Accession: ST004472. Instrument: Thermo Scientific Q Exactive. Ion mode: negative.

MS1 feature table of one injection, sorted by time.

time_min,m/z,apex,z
2.33,250.027,1.1e5,-
2.33,337.310,6.7e5,-
2.33,333.279,4.9e5,-
2.33,371.165,1.3e5,-
2.33,222.113,1.3e5,-
2.33,285.596,1.2e5,-
2.34,357.279,6.4e5,-
2.34,363.326,4.3e5,-
2.34,263.130,3.1e5,2
2.34,345.243,2.4e5,-
2.34,357.185,1.5e5,-
2.34,423.384,1.4e5,-
2.34,199.170,1.3e5,-
2.34,364.212,1.2e5,-
2.34,78.724,1.1e5,-
2.34,269.139,4.4e5,-
2.34,593.228,3.0e5,-
2.34,283.191,2.5e5,-
2.34,304.409,2.4e5,-
2.34,350.175,1.6e5,2
2.34,359.295,1.6e5,-
2.34,378.301,1.6e5,-
2.34,339.327,1.5e5,-
2.34,271.191,1.2e5,-
2.34,84.951,1.1e5,-
2.34,425.235,1.0e5,-
2.34,167.071,1.0e5,-
2.35,657.487,5.9e5,1
2.35,659.502,2.7e5,-
2.35,328.422,2.4e5,-
2.35,348.141,2.2e5,-
2.35,636.506,2.2e5,1
2.35,316.970,1.5e5,-
2.35,319.227,1.3e5,-
2.35,324.180,1.3e5,-
2.35,79.957,1.1e5,-
2.35,249.027,8.5e5,-
2.35,311.294,7.5e5,1
2.35,399.220,4.6e5,-
2.35,273.185,4.0e5,1
2.35,263.013,3.3e5,-
2.35,335.295,2.7e5,-
2.35,225.113,2.5e5,-
2.35,257.227,1.8e5,-
2.35,337.167,1.8e5,-
2.35,338.314,1.6e5,-
2.35,323.295,1.3e5,-
2.35,316.236,1.3e5,-
2.35,276.138,1.3e5,-
2.35,354.301,1.2e5,-
2.35,315.136,1.2e5,-
2.35,460.158,1.1e5,-
2.36,294.601,6.5e5,2
2.36,250.019,4.3e5,-
2.36,296.606,3.8e5,-
2.36,457.153,2.8e5,-
2.36,171.139,2.4e5,-
2.36,355.166,1.9e5,2
2.36,468.621,1.8e5,-
2.36,273.098,1.7e5,-
2.36,271.145,1.6e5,-
2.36,73.249,1.5e5,-
2.36,380.255,1.5e5,-
2.36,259.228,1.3e5,-
2.36,287.202,1.2e5,-
2.36,453.230,1.1e5,-
2.36,431.312,1.1e5,-
2.36,323.188,4.9e5,-
2.36,281.402,4.7e5,-
2.36,629.456,4.0e5,1
2.36,635.503,3.9e5,-
2.36,304.067,3.5e5,-
2.36,288.609,3.3e5,-
2.36,82.954,3.2e5,-
2.36,358.283,2.3e5,-
2.36,576.229,1.7e5,-
2.36,370.169,1.4e5,-
2.37,441.267,1.8e5,-
2.37,344.243,1.7e5,-
2.37,591.535,1.7e5,-
2.37,660.507,1.3e5,-
2.37,605.456,8.4e5,1
2.37,480.278,6.9e5,1
2.37,613.519,6.3e5,1
2.37,233.012,3.6e5,-
2.37,344.287,3.1e5,-
2.37,296.267,2.6e5,-
2.37,199.097,2.2e5,-
2.37,390.228,1.8e5,-
2.37,509.292,1.5e5,-
2.37,400.224,1.2e5,-
2.38,379.252,6.6e5,-
2.38,287.105,4.3e5,-
2.38,589.519,4.1e5,1
2.38,468.119,3.0e5,-
2.38,314.215,2.5e5,-
2.38,615.534,1.9e5,-
2.38,339.209,1.7e5,-
2.38,532.302,1.6e5,-
2.38,151.040,1.5e5,-
2.38,254.622,6.7e5,2
2.38,444.163,4.6e5,-
2.38,335.151,3.4e5,-
2.38,289.217,2.8e5,-
2.38,191.107,1.3e5,-
2.39,286.184,4.0e5,-
2.39,511.272,3.9e5,-
2.39,377.236,3.9e5,-
2.39,581.456,3.5e5,-
2.39,582.460,2.7e5,-
2.39,299.259,2.6e5,-
2.39,146.024,1.8e5,-
2.39,327.959,5.3e5,-
2.39,182.045,4.0e5,-
2.39,321.171,3.8e5,-
2.39,248.581,3.4e5,-
2.39,404.150,2.8e5,-
2.39,487.341,1.9e5,-
2.40,339.252,5.0e5,-
2.40,284.111,3.8e5,-
2.40,375.220,7.4e5,-
2.40,316.257,5.8e5,-
2.40,341.269,5.3e5,-
2.40,275.045,4.0e5,-
2.40,317.248,3.6e5,-
2.40,381.058,3.4e5,-
2.40,95.025,3.1e5,-
2.40,239.107,3.1e5,-
2.40,249.185,2.9e5,-
2.40,309.170,2.7e5,-
2.40,510.129,2.4e5,-
2.40,80.965,2.2e5,-
2.40,247.170,2.1e5,-
2.40,457.331,2.0e5,-
2.40,417.266,1.2e5,-
2.41,233.155,7.2e5,1
2.41,348.678,5.5e5,-
2.41,557.456,5.2e5,1
2.41,284.419,3.9e5,-
2.41,288.610,2.7e5,-
2.41,446.326,2.7e5,-
2.41,340.137,2.4e5,-
2.41,143.071,1.8e5,-
2.41,293.248,3.9e5,-
2.41,533.456,3.9e5,-
2.41,289.616,3.4e5,-
2.41,366.210,2.7e5,-
2.41,525.487,2.7e5,-
2.41,349.166,1.8e5,-
2.42,281.100,7.5e5,1
2.42,275.201,5.7e5,-
2.42,292.620,3.3e5,-
2.42,569.278,2.0e5,-
2.42,284.115,2.5e5,-
2.42,393.240,2.4e5,-
2.42,327.045,2.2e5,-
2.43,256.105,5.5e5,-
2.43,251.201,4.7e5,-
2.43,281.395,4.5e5,-
2.43,163.040,3.8e5,-
2.43,100.004,2.9e5,-
2.43,578.245,2.7e5,-
2.43,249.150,1.8e5,-
2.43,301.051,1.6e5,-
2.43,681.258,1.5e5,-
2.43,326.121,5.2e5,-
2.43,303.398,5.0e5,-
2.43,281.141,2.8e5,-
2.43,270.076,2.1e5,-
2.43,485.326,2.0e5,-
2.43,290.119,1.8e5,-
2.43,393.267,1.7e5,-
2.43,300.086,1.6e5,-
2.43,449.137,1.5e5,-
2.43,340.202,1.5e5,-
2.43,473.256,1.3e5,-
2.44,451.150,6.2e5,1
2.44,272.168,3.4e5,-
2.44,509.456,2.3e5,-
2.44,442.295,1.6e5,-
2.44,507.441,1.5e5,-
2.44,351.220,8.9e5,1
2.44,279.386,8.0e5,-
2.44,294.619,4.0e5,-
2.44,265.217,2.9e5,-
2.44,271.228,2.3e5,-
2.44,239.201,2.3e5,-
2.44,295.133,2.2e5,-
2.44,220.146,2.0e5,-
2.44,149.024,1.8e5,-
2.44,357.174,1.6e5,-
2.45,155.001,8.7e5,-
2.45,341.671,5.4e5,-
2.45,225.186,2.8e5,-
2.45,154.014,2.1e5,-
2.45,483.441,2.0e5,-
2.45,237.185,1.8e5,-
2.45,196.142,1.8e5,-
2.45,418.296,1.4e5,-
2.45,432.220,1.4e5,-
